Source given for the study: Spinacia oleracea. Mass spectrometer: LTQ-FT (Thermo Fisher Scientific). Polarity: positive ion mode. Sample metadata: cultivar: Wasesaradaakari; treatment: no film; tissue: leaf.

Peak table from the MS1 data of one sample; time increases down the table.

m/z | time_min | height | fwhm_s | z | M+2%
950.946 | 24.07 | 1.5e4 | 13 | 2 | -
889.342 | 24.07 | 1.5e4 | 11 | 1 | -
502.569 | 24.10 | 1.6e4 | 48 | - | -
394.877 | 24.10 | 1.5e4 | 20 | - | -
610.223 | 24.10 | 1.3e4 | 16 | - | -
839.337 | 24.10 | 1.1e4 | 12 | 1 | -
368.550 | 24.10 | 1.0e4 | 47 | - | -
479.119 | 24.13 | 2.7e4 | 10 | - | -
691.026 | 24.13 | 2.5e4 | 39 | - | -
614.246 | 24.13 | 2.2e4 | 28 | - | -
552.822 | 24.13 | 1.9e4 | 30 | - | -
771.163 | 24.13 | 1.5e4 | 8 | - | -
1124.686 | 24.13 | 1.4e4 | 18 | - | -
425.250 | 24.13 | 1.4e4 | 39 | - | -
855.403 | 24.16 | 1.7e4 | 10 | 1 | -
1105.623 | 24.16 | 1.3e4 | 10 | - | -
469.355 | 24.16 | 1.2e4 | 24 | - | -
460.687 | 24.16 | 1.1e4 | 14 | - | -
614.267 | 24.23 | 2.3e4 | 12 | - | -
1083.363 | 24.23 | 2.1e4 | 8 | 1 | -
695.295 | 24.23 | 2.0e4 | 10 | - | -
552.841 | 24.23 | 1.8e4 | 12 | - | -
873.415 | 24.23 | 1.7e4 | 8 | - | -
1455.512 | 24.23 | 1.5e4 | 10 | - | -
502.584 | 24.23 | 1.5e4 | 12 | - | -
1233.533 | 24.23 | 1.4e4 | 12 | 2 | -
869.212 | 24.23 | 1.2e4 | 8 | - | -
339.108 | 24.23 | 1.1e4 | 8 | - | -
347.077 | 24.23 | 1.1e4 | 14 | - | -
789.766 | 24.27 | 1.9e4 | 10 | - | -
874.243 | 24.27 | 1.8e4 | 10 | - | -
425.269 | 24.27 | 1.1e4 | 12 | - | -
847.170 | 24.27 | 1.0e4 | 20 | - | -
378.030 | 24.27 | 8.9e3 | 18 | - | -
495.114 | 24.30 | 2.0e4 | 12 | - | -
614.277 | 24.30 | 2.0e4 | 10 | - | -
502.591 | 24.30 | 1.4e4 | 6 | - | -
770.267 | 24.30 | 1.3e4 | 8 | - | -
541.283 | 24.30 | 1.1e4 | 18 | - | -
610.213 | 24.30 | 1.1e4 | 30 | - | -
519.208 | 24.30 | 1.0e4 | 8 | - | -
249.206 | 24.30 | 8.1e3 | 28 | - | -
614.254 | 24.33 | 2.5e4 | 14 | - | -
785.180 | 24.33 | 1.3e4 | 10 | - | -
309.998 | 24.33 | 1.2e4 | 26 | - | -
691.014 | 24.37 | 2.1e4 | 18 | - | -
381.036 | 24.37 | 1.0e4 | 12 | - | -
693.351 | 24.37 | 7.6e3 | 12 | - | -
811.921 | 24.40 | 2.0e4 | 16 | - | -
611.288 | 24.40 | 1.8e4 | 80 | - | -
614.231 | 24.40 | 1.6e4 | 16 | - | -
552.810 | 24.40 | 1.4e4 | 18 | - | -
1381.977 | 24.40 | 1.1e4 | 20 | - | -
812.421 | 24.40 | 9.5e3 | 30 | - | -
460.675 | 24.40 | 9.4e3 | 14 | - | -
788.278 | 24.43 | 3.0e4 | 8 | 1 | -
1263.496 | 24.43 | 8.5e3 | 8 | - | -
1148.983 | 24.50 | 2.1e4 | 25 | - | -
980.450 | 24.50 | 2.0e4 | 10 | - | -
653.302 | 24.50 | 1.6e4 | 8 | 3 | -
614.260 | 24.53 | 1.6e4 | 18 | - | -
366.176 | 24.53 | 1.1e4 | 8 | - | -
339.071 | 24.56 | 2.2e4 | 12 | 1 | -
495.187 | 24.56 | 1.2e4 | 8 | - | -
879.011 | 24.56 | 7.9e3 | 19 | 3 | -
1317.514 | 24.60 | 8.3e3 | 19 | 1 | -
537.125 | 24.60 | 8.3e3 | 8 | - | -
691.038 | 24.63 | 1.6e4 | 18 | - | -
266.233 | 24.63 | 1.1e4 | 36 | - | -
1069.119 | 24.63 | 9.9e3 | 17 | 1 | -
715.092 | 24.63 | 8.3e3 | 17 | - | -
589.193 | 24.67 | 1.6e4 | 9 | - | -
731.055 | 24.67 | 1.1e4 | 23 | - | -
394.894 | 24.67 | 1.0e4 | 34 | - | -
425.274 | 24.67 | 9.4e3 | 13 | - | -
631.146 | 24.70 | 2.1e4 | 11 | 1 | -
736.173 | 24.70 | 9.8e3 | 13 | - | -
694.142 | 24.70 | 7.9e3 | 13 | - | -
1407.186 | 24.70 | 7.6e3 | 15 | 1 | -
595.131 | 24.74 | 2.1e4 | 11 | - | -
688.182 | 24.74 | 1.9e4 | 25 | - | -
1285.412 | 24.74 | 1.3e4 | 23 | 1 | -
719.105 | 24.74 | 8.8e3 | 23 | - | -
356.098 | 24.74 | 8.3e3 | 25 | - | -
699.118 | 24.74 | 8.0e3 | 13 | - | -
460.700 | 24.74 | 8.0e3 | 13 | - | -
368.562 | 24.74 | 7.6e3 | 21 | - | -
817.220 | 24.77 | 2.5e4 | 8 | 1 | -
521.093 | 24.77 | 1.8e4 | 8 | - | -
1148.482 | 24.77 | 1.3e4 | 33 | 1 | -
1318.016 | 24.77 | 1.1e4 | 21 | - | -
766.324 | 24.77 | 8.2e3 | 13 | 3 | -
789.769 | 24.81 | 1.5e4 | 32 | - | -
308.001 | 24.81 | 1.4e4 | 21 | - | -
309.998 | 24.81 | 1.1e4 | 27 | - | -
960.429 | 24.88 | 2.8e4 | 8 | - | -
653.302 | 24.88 | 1.2e4 | 12 | 3 | -
818.288 | 24.91 | 2.8e4 | 9 | 1 | -
1124.685 | 24.91 | 1.6e4 | 16 | 1 | -
755.335 | 24.91 | 1.0e4 | 7 | - | -
833.216 | 24.91 | 9.8e3 | 7 | - | -
1139.656 | 24.91 | 7.2e3 | 13 | - | -
381.036 | 24.94 | 1.2e4 | 74 | - | -
810.388 | 24.94 | 1.1e4 | 14 | 1 | -
610.213 | 24.94 | 1.1e4 | 7 | - | -
469.354 | 24.94 | 7.6e3 | 7 | - | -
455.353 | 24.97 | 2.6e4 | 7 | - | -
1075.533 | 24.97 | 2.1e4 | 7 | - | -
1092.563 | 24.97 | 1.7e4 | 7 | - | -
309.998 | 24.97 | 1.3e4 | 40 | - | -
612.210 | 24.97 | 9.0e3 | 12 | - | -
812.423 | 25.00 | 9.6e3 | 15 | - | -
811.919 | 25.02 | 2.8e4 | 18 | - | -
789.726 | 25.02 | 1.3e4 | 18 | - | -
394.884 | 25.05 | 2.7e4 | 15 | - | -
502.572 | 25.05 | 2.5e4 | 18 | - | -
425.255 | 25.05 | 2.3e4 | 13 | - | -
368.556 | 25.05 | 1.7e4 | 13 | - | -
1071.970 | 25.05 | 1.5e4 | 25 | - | -
382.030 | 25.05 | 8.2e3 | 37 | - | -
269.795 | 25.05 | 8.2e3 | 20 | - | -
425.265 | 25.08 | 2.7e4 | 27 | - | -
460.700 | 25.08 | 2.7e4 | 15 | - | -
502.581 | 25.08 | 2.7e4 | 18 | - | -
394.888 | 25.08 | 2.5e4 | 25 | - | -
308.001 | 25.08 | 1.3e4 | 24 | - | -
523.067 | 25.08 | 1.0e4 | 11 | - | -
378.030 | 25.08 | 9.2e3 | 42 | - | -
327.722 | 25.08 | 8.9e3 | 13 | - | -
1045.266 | 25.08 | 8.9e3 | 10 | - | -
502.567 | 25.10 | 2.9e4 | 13 | - | -
425.250 | 25.10 | 2.8e4 | 16 | - | -
1105.624 | 25.10 | 2.7e4 | 16 | - | -
347.077 | 25.10 | 2.7e4 | 11 | - | -
1382.011 | 25.10 | 2.7e4 | 15 | - | -
460.686 | 25.10 | 2.5e4 | 10 | - | -
368.551 | 25.10 | 2.1e4 | 11 | - | -
325.193 | 25.10 | 1.1e4 | 8 | - | -
539.607 | 25.10 | 1.1e4 | 18 | - | -
327.720 | 25.10 | 9.1e3 | 13 | - | -
368.544 | 25.10 | 7.6e3 | 13 | - | -
325.197 | 25.10 | 7.2e3 | 10 | - | -
921.362 | 25.13 | 2.7e4 | 15 | - | -
1382.039 | 25.13 | 2.6e4 | 24 | - | -
921.381 | 25.13 | 2.6e4 | 20 | - | -
502.589 | 25.13 | 1.8e4 | 31 | - | -
104.624 | 25.13 | 1.4e4 | 8 | - | -
1097.693 | 25.13 | 1.2e4 | 11 | - | -
249.206 | 25.13 | 1.0e4 | 15 | - | -
127.334 | 25.13 | 9.4e3 | 15 | - | -
359.735 | 25.13 | 9.0e3 | 12 | - | -
359.759 | 25.13 | 8.3e3 | 17 | - | -
523.054 | 25.13 | 7.2e3 | 10 | - | -
236.184 | 25.16 | 2.6e4 | 29 | - | -
460.693 | 25.16 | 2.2e4 | 16 | - | -
394.880 | 25.16 | 2.1e4 | 15 | - | -
595.130 | 25.16 | 2.1e4 | 13 | - | -
614.239 | 25.16 | 2.0e4 | 28 | - | -
1062.240 | 25.16 | 1.6e4 | 15 | - | -
359.745 | 25.16 | 1.0e4 | 11 | - | -
523.144 | 25.16 | 8.6e3 | 11 | - | -
1105.649 | 25.19 | 2.8e4 | 51 | - | -
1071.469 | 25.19 | 1.6e4 | 21 | 1 | -
368.561 | 25.19 | 1.3e4 | 16 | - | -
1072.459 | 25.19 | 1.1e4 | 12 | - | -
425.261 | 25.21 | 2.1e4 | 25 | - | -
368.565 | 25.21 | 1.7e4 | 20 | - | -
994.453 | 25.21 | 1.2e4 | 8 | - | -
1179.511 | 25.24 | 2.8e4 | 5 | 1 | -
588.260 | 25.24 | 2.4e4 | 7 | - | -
1047.376 | 25.24 | 1.9e4 | 7 | - | -
266.233 | 25.24 | 9.0e3 | 31 | - | -
812.420 | 25.27 | 1.5e4 | 37 | - | -
552.853 | 25.27 | 1.4e4 | 15 | - | -
691.066 | 25.27 | 1.3e4 | 19 | - | -
789.782 | 25.27 | 1.3e4 | 17 | - | -
649.235 | 25.35 | 2.7e4 | 8 | - | -
502.597 | 25.35 | 9.3e3 | 10 | - | -
460.712 | 25.35 | 9.2e3 | 15 | - | -
249.206 | 25.35 | 8.9e3 | 30 | - | -
1293.579 | 25.41 | 1.1e4 | 8 | 1 | -
787.210 | 25.41 | 8.8e3 | 7 | - | -
378.030 | 25.41 | 7.7e3 | 10 | - | -
818.288 | 25.44 | 2.9e4 | 10 | 1 | -
669.167 | 25.44 | 1.6e4 | 7 | - | -
537.124 | 25.44 | 7.4e3 | 9 | - | -
541.282 | 25.47 | 1.4e4 | 57 | - | -
469.354 | 25.47 | 1.4e4 | 17 | 1 | -
762.351 | 25.47 | 9.7e3 | 10 | - | -
468.190 | 25.50 | 7.7e3 | 8 | - | -
691.034 | 25.52 | 2.4e4 | 15 | - | -
789.752 | 25.52 | 1.7e4 | 25 | - | -
755.335 | 25.55 | 2.1e4 | 8 | 1 | -
1382.028 | 25.55 | 1.3e4 | 20 | - | -
701.281 | 25.55 | 7.2e3 | 8 | - | -
1287.574 | 25.57 | 1.6e4 | 8 | - | -
1357.595 | 25.57 | 1.6e4 | 6 | - | -
394.871 | 25.57 | 1.5e4 | 11 | - | -
460.682 | 25.57 | 1.2e4 | 15 | - | -
612.210 | 25.57 | 1.1e4 | 38 | - | -
679.801 | 25.57 | 1.1e4 | 6 | - | -
1149.562 | 25.57 | 9.3e3 | 8 | 2 | -
696.325 | 25.57 | 8.2e3 | 6 | - | -
382.030 | 25.57 | 7.7e3 | 9 | - | -
509.130 | 25.60 | 3.1e4 | 8 | 1 | -
695.294 | 25.60 | 2.1e4 | 15 | 1 | -
552.824 | 25.60 | 1.9e4 | 20 | - | -
1105.636 | 25.60 | 1.3e4 | 13 | - | -
308.001 | 25.60 | 1.2e4 | 9 | - | -
378.030 | 25.60 | 7.6e3 | 9 | - | -
236.184 | 25.62 | 2.3e4 | 35 | - | -
921.371 | 25.62 | 1.3e4 | 16 | - | -
350.117 | 25.65 | 2.5e4 | 40 | - | -
1265.511 | 25.65 | 1.7e4 | 7 | 1 | -
1139.657 | 25.65 | 1.3e4 | 33 | 1 | -
469.355 | 25.65 | 1.3e4 | 20 | - | -
770.267 | 25.65 | 1.2e4 | 8 | 1 | -
551.854 | 25.65 | 8.5e3 | 35 | - | -
614.260 | 25.68 | 2.0e4 | 10 | - | -
691.044 | 25.71 | 2.0e4 | 15 | - | -
552.840 | 25.71 | 1.6e4 | 10 | - | -
1124.685 | 25.71 | 1.5e4 | 40 | - | -
679.370 | 25.74 | 2.5e4 | 8 | 1 | -
763.283 | 25.77 | 1.3e4 | 8 | - | -
309.998 | 25.77 | 9.1e3 | 13 | - | -
1115.390 | 25.79 | 1.7e4 | 8 | 1 | -
460.674 | 25.79 | 1.2e4 | 26 | - | -
1063.467 | 25.79 | 1.1e4 | 8 | 2 | -
693.278 | 25.79 | 1.0e4 | 12 | - | -
378.030 | 25.79 | 9.8e3 | 22 | 1 | -
1125.688 | 25.79 | 7.5e3 | 38 | - | -
461.156 | 25.79 | 7.4e3 | 8 | - | -
502.552 | 25.82 | 1.3e4 | 27 | - | -
1193.525 | 25.82 | 7.4e3 | 10 | - | -
249.206 | 25.85 | 7.8e3 | 24 | - | -
460.691 | 25.88 | 1.5e4 | 10 | - | -
1028.460 | 25.88 | 8.9e3 | 14 | - | -
789.738 | 25.91 | 2.7e4 | 24 | - | -
552.829 | 25.91 | 2.5e4 | 23 | - | -
537.095 | 25.91 | 2.1e4 | 12 | 1 | -
502.574 | 25.91 | 1.8e4 | 16 | - | -
425.255 | 25.91 | 1.5e4 | 9 | - | -
368.555 | 25.91 | 1.0e4 | 26 | - | -
886.236 | 25.91 | 1.0e4 | 14 | - | -
552.820 | 25.94 | 2.8e4 | 41 | - | -
425.245 | 25.94 | 2.4e4 | 9 | - | -
394.871 | 25.94 | 2.2e4 | 12 | - | -
460.681 | 25.94 | 2.2e4 | 9 | - | -
1090.272 | 25.94 | 2.0e4 | 11 | 1 | -
368.546 | 25.94 | 1.7e4 | 12 | - | -
266.233 | 25.94 | 7.5e3 | 14 | - | -
552.811 | 25.97 | 3.1e4 | 11 | - | -
502.560 | 25.97 | 2.6e4 | 9 | - | -
921.336 | 25.97 | 2.4e4 | 19 | - | -
361.092 | 25.97 | 1.9e4 | 10 | - | -
1078.477 | 25.97 | 1.8e4 | 14 | 2 | -
537.100 | 25.97 | 1.3e4 | 14 | 1 | -
1347.039 | 25.97 | 1.2e4 | 7 | - | -
614.218 | 25.97 | 1.0e4 | 10 | - | -
539.601 | 25.97 | 8.6e3 | 32 | - | -
502.542 | 25.97 | 8.6e3 | 19 | - | -
1059.229 | 25.97 | 8.4e3 | 12 | - | -
425.233 | 25.97 | 8.3e3 | 7 | - | -
425.236 | 25.97 | 7.4e3 | 12 | - | -
215.839 | 25.97 | 7.2e3 | 19 | - | -
236.184 | 26.00 | 2.6e4 | 42 | - | -
614.273 | 26.00 | 1.0e4 | 16 | - | -
789.709 | 26.00 | 8.4e3 | 12 | - | -
382.030 | 26.00 | 8.0e3 | 30 | - | -
394.890 | 26.00 | 7.3e3 | 14 | - | -
1347.541 | 26.00 | 7.3e3 | 11 | - | -
789.749 | 26.02 | 2.3e4 | 14 | - | -
425.258 | 26.02 | 1.9e4 | 12 | - | -
588.260 | 26.02 | 1.4e4 | 14 | - | -
394.874 | 26.08 | 1.7e4 | 28 | - | -
1213.403 | 26.08 | 1.7e4 | 7 | - | -
425.249 | 26.08 | 1.4e4 | 30 | - | -
769.147 | 26.11 | 3.0e4 | 9 | 1 | -
659.273 | 26.11 | 2.8e4 | 9 | 1 | -
502.567 | 26.11 | 1.5e4 | 30 | - | -
460.686 | 26.11 | 1.5e4 | 7 | - | -
677.264 | 26.11 | 1.5e4 | 9 | - | -
921.352 | 26.11 | 1.4e4 | 20 | - | -
309.998 | 26.11 | 1.3e4 | 23 | - | -
691.022 | 26.14 | 2.2e4 | 20 | - | -
469.354 | 26.14 | 1.4e4 | 11 | - | -
809.397 | 26.20 | 1.4e4 | 20 | - | -
460.689 | 26.20 | 1.3e4 | 13 | - | -
679.370 | 26.23 | 1.1e4 | 7 | - | -
350.117 | 26.26 | 2.6e4 | 31 | - | -
783.163 | 26.26 | 2.1e4 | 7 | 1 | -
368.549 | 26.26 | 1.1e4 | 25 | - | -
266.233 | 26.26 | 9.3e3 | 22 | - | -
308.001 | 26.29 | 1.5e4 | 36 | - | -
691.000 | 26.32 | 1.7e4 | 13 | - | -
614.223 | 26.32 | 1.7e4 | 6 | - | -
541.282 | 26.32 | 1.5e4 | 20 | - | -
309.998 | 26.32 | 1.4e4 | 17 | - | -
789.708 | 26.32 | 1.2e4 | 15 | - | -
765.299 | 26.32 | 1.2e4 | 7 | - | -
460.673 | 26.32 | 8.2e3 | 13 | - | -
502.562 | 26.35 | 1.1e4 | 11 | - | -
425.243 | 26.35 | 8.9e3 | 28 | - | -
381.036 | 26.42 | 1.3e4 | 69 | - | -
1003.478 | 26.42 | 9.1e3 | 9 | - | -
382.030 | 26.42 | 7.2e3 | 19 | - | -
609.266 | 26.45 | 1.6e4 | 81 | - | -
266.233 | 26.45 | 9.2e3 | 19 | - | -
350.117 | 26.51 | 2.8e4 | 30 | - | -
691.041 | 26.51 | 1.9e4 | 17 | - | -
614.260 | 26.51 | 1.8e4 | 17 | - | -
789.758 | 26.51 | 1.4e4 | 19 | - | -
1120.733 | 26.51 | 1.3e4 | 59 | 1 | -
1140.659 | 26.51 | 8.5e3 | 54 | - | -
465.234 | 26.54 | 1.7e4 | 7 | - | -
614.232 | 26.54 | 1.4e4 | 24 | - | -
377.218 | 26.57 | 2.9e4 | 9 | 1 | -
308.001 | 26.57 | 1.1e4 | 19 | - | -
781.294 | 26.57 | 9.7e3 | 11 | - | -
519.078 | 26.60 | 2.5e4 | 9 | - | -
614.248 | 26.60 | 1.9e4 | 21 | - | -
691.026 | 26.60 | 1.8e4 | 38 | - | -
1139.656 | 26.60 | 1.5e4 | 54 | - | -
1265.582 | 26.60 | 8.9e3 | 15 | 1 | -
368.550 | 26.63 | 9.0e3 | 22 | - | -
1124.685 | 26.67 | 2.2e4 | 49 | 1 | -
453.180 | 26.67 | 1.2e4 | 8 | - | -
541.282 | 26.70 | 1.8e4 | 36 | - | -
789.726 | 26.70 | 1.7e4 | 19 | - | -
1105.604 | 26.70 | 1.1e4 | 17 | - | -
763.284 | 26.73 | 2.7e4 | 9 | - | -
469.354 | 26.73 | 1.7e4 | 61 | 1 | -
779.279 | 26.73 | 1.6e4 | 9 | - | -
551.854 | 26.76 | 9.5e3 | 76 | - | -
611.288 | 26.79 | 2.2e4 | 77 | - | -
359.738 | 26.79 | 7.7e3 | 61 | - | -
667.152 | 26.82 | 1.5e4 | 8 | - | -
552.833 | 26.85 | 1.7e4 | 16 | - | -
425.259 | 26.85 | 1.2e4 | 14 | - | -
460.696 | 26.85 | 1.2e4 | 16 | - | -
810.889 | 26.85 | 1.2e4 | 143 | 2 | -
541.616 | 26.85 | 8.0e3 | 24 | - | -
691.037 | 26.88 | 2.1e4 | 12 | - | -
1023.128 | 26.88 | 1.7e4 | 10 | - | -
1105.635 | 26.88 | 1.4e4 | 41 | - | -
921.373 | 26.88 | 1.4e4 | 18 | - | -
502.577 | 26.88 | 1.3e4 | 18 | - | -
1089.478 | 26.88 | 1.3e4 | 12 | - | -
1023.460 | 26.88 | 1.2e4 | 10 | - | -
753.408 | 26.88 | 9.4e3 | 8 | - | -
1263.568 | 26.92 | 9.1e3 | 18 | 1 | -
859.195 | 26.95 | 1.2e4 | 8 | - | -
394.881 | 26.95 | 1.1e4 | 31 | - | -
308.001 | 26.95 | 1.1e4 | 16 | - | -
460.689 | 26.95 | 9.7e3 | 27 | - | -
1266.086 | 26.98 | 2.7e4 | 8 | - | -
1119.526 | 26.98 | 2.3e4 | 12 | 1 | -
381.036 | 26.98 | 1.5e4 | 12 | - | -
962.474 | 26.98 | 1.2e4 | 10 | - | -
1283.583 | 26.98 | 9.4e3 | 14 | - | -
1443.709 | 26.98 | 9.1e3 | 6 | - | -
224.186 | 27.02 | 1.1e4 | 8 | - | -
565.120 | 27.05 | 2.0e4 | 8 | - | -
460.707 | 27.05 | 1.4e4 | 33 | - | -
425.269 | 27.05 | 1.4e4 | 14 | - | -
382.030 | 27.05 | 8.3e3 | 41 | - | -
614.270 | 27.09 | 2.4e4 | 25 | - | -
789.770 | 27.09 | 1.8e4 | 16 | - | -
359.734 | 27.09 | 7.5e3 | 12 | - | -
350.117 | 27.12 | 2.4e4 | 42 | - | -
1150.570 | 27.12 | 8.7e3 | 8 | - | -
809.397 | 27.12 | 7.7e3 | 23 | - | -
823.341 | 27.15 | 1.2e4 | 10 | - | -
502.591 | 27.15 | 9.9e3 | 16 | - | -
541.282 | 27.18 | 1.6e4 | 45 | - | -
1102.854 | 27.18 | 1.2e4 | 8 | - | -
1365.600 | 27.18 | 1.0e4 | 12 | 1 | -
236.184 | 27.21 | 2.6e4 | 61 | 1 | -
368.558 | 27.21 | 1.0e4 | 23 | - | -
1103.608 | 27.21 | 9.3e3 | 10 | - | -
616.291 | 27.25 | 2.0e4 | 11 | - | -
309.998 | 27.25 | 1.2e4 | 26 | - | -
703.284 | 27.25 | 1.1e4 | 11 | 2 | -
457.332 | 27.25 | 8.8e3 | 21 | - | -
1301.595 | 27.29 | 2.4e4 | 11 | 2 | -
1221.558 | 27.29 | 1.4e4 | 9 | - | -
1107.523 | 27.29 | 1.4e4 | 11 | 1 | -
552.862 | 27.29 | 1.3e4 | 19 | - | -
557.209 | 27.29 | 1.2e4 | 9 | - | -
1378.129 | 27.29 | 1.1e4 | 7 | - | -
1004.257 | 27.29 | 9.3e3 | 9 | - | -
266.233 | 27.29 | 9.2e3 | 44 | - | -
1376.627 | 27.32 | 2.6e4 | 9 | - | -
828.438 | 27.32 | 1.1e4 | 11 | - | -
1199.551 | 27.32 | 1.1e4 | 11 | - | -
1357.734 | 27.32 | 9.7e3 | 13 | - | -
649.396 | 27.32 | 9.6e3 | 23 | - | -
1494.221 | 27.32 | 9.3e3 | 11 | 2 | -
996.147 | 27.32 | 7.4e3 | 11 | 3 | -
932.919 | 27.40 | 2.2e4 | 11 | - | -
